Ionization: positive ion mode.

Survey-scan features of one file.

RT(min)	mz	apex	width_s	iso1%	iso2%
1.48	193.004	4.5e3	6	-	-
1.48	216.086	2.5e3	2	-	-
1.48	229.155	4.2e3	3	13	-
1.48	368.048	3.6e3	5	-	-
1.48	135.030	2.9e3	6	-	-
1.49	159.027	1.1e4	7	-	-
1.49	574.161	7.9e3	4	22	5
1.49	412.075	7.0e3	6	28	-
1.49	237.989	3.2e3	6	-	-
1.49	154.021	2.8e3	6	-	-
1.49	220.999	1.5e4	5	-	-
1.49	371.050	6.4e3	6	17	-
1.49	119.035	4.5e3	6	-	-
1.49	370.028	2.8e3	6	-	-
1.49	388.041	2.3e3	4	-	-
1.50	429.068	5.8e3	6	-	-
1.50	269.086	4.4e3	7	-	-
1.50	482.997	3.7e3	6	-	-
1.51	255.942	9.0e3	2	-	-
1.51	216.089	2.4e3	2	-	-
1.52	88.952	1.7e4	2	-	-
1.52	141.000	1.5e4	1	-	-
1.52	198.942	1.3e4	1	-	-
1.52	318.878	1.1e4	1	-	-
1.52	77.039	1.1e4	2	-	-
1.52	188.919	9.6e3	1	-	-
1.52	88.023	8.6e3	4	-	-
1.52	350.835	7.7e3	1	-	-
1.52	231.908	7.5e3	13	-	-
1.52	220.875	6.9e3	2	-	-
1.52	100.113	6.7e3	1	-	-
1.52	368.847	4.8e3	1	-	-
1.52	453.152	4.2e3	2	-	-
1.52	216.951	3.4e3	7	-	-
1.52	101.950	3.1e3	51	-	-
1.52	132.903	2.5e3	117	-	-
1.53	307.905	2.2e3	31	-	-
1.55	254.997	4.1e3	6	-	-
1.55	357.081	3.6e3	5	-	-
1.55	218.974	2.8e3	9	-	-
1.56	279.907	2.3e3	6	-	-
1.57	236.989	2.9e3	3	-	-
1.58	220.169	2.4e3	8	-	-
1.59	282.907	2.5e3	3	-	-
1.60	215.092	6.7e3	134	-	-
1.60	357.074	3.3e3	2	-	-
1.61	194.152	4.3e3	27	-	-
1.61	216.089	3.0e3	5	-	-
1.61	275.987	2.8e3	8	-	-
1.61	241.995	2.7e3	9	-	-
1.62	263.928	2.8e3	3	-	-
1.62	271.920	2.6e3	3	-	-
1.63	239.966	4.1e3	6	-	-
1.64	236.986	2.9e3	5	-	-
1.65	257.979	1.2e4	4	-	-
1.65	282.907	2.6e3	3	-	-
1.67	279.907	2.6e3	7	-	-
1.67	157.104	3.5e3	5	-	-
1.68	130.017	4.0e3	44	-	-
1.68	189.053	2.6e3	46	-	-
1.68	241.999	2.5e3	5	-	-
1.68	255.000	4.8e3	9	-	-
1.68	291.964	3.8e3	51	-	-
1.69	298.039	4.4e3	9	-	-
1.69	218.977	2.4e3	4	-	-
1.70	160.987	1.5e4	183	-	-
1.70	220.023	1.3e4	52	-	-
1.70	145.001	4.9e3	53	-	-
1.70	357.080	3.3e3	17	-	-
1.70	190.004	2.5e3	53	-	-
1.71	257.979	1.3e4	3	-	-
1.71	185.559	3.8e3	53	-	-
1.71	338.948	3.6e3	48	-	-
1.71	254.161	3.1e3	6	-	-
1.72	257.975	1.3e4	12	-	-
1.72	118.122	9.6e3	50	-	-
1.72	108.536	5.1e3	51	-	-
1.72	275.987	3.0e3	5	-	-
1.72	241.995	2.8e3	7	-	-
1.73	79.018	1.2e4	53	-	-
1.73	204.045	4.0e3	52	-	-
1.73	308.954	3.5e3	21	-	-
1.73	325.915	3.0e3	18	-	-
1.74	290.944	1.3e4	51	-	-
1.74	162.007	5.7e3	72	-	-
1.74	187.056	1.4e4	53	-	-
1.74	258.979	2.9e3	48	-	-
1.75	274.965	4.7e3	38	-	-
1.75	171.992	3.8e3	84	-	-
1.75	147.989	3.3e3	61	-	-
1.76	239.966	4.3e3	4	-	-
1.76	188.057	2.5e3	63	-	-
1.76	178.997	2.3e3	12	-	-
1.77	334.025	4.6e3	3	23	-
1.77	112.050	3.3e3	3	-	-
1.77	629.099	2.3e3	3	-	-
1.77	513.132	4.3e3	3	23	16
1.77	257.069	3.3e3	4	30	-
1.77	282.907	2.5e3	5	-	-
1.78	375.114	1.4e4	3	14	-
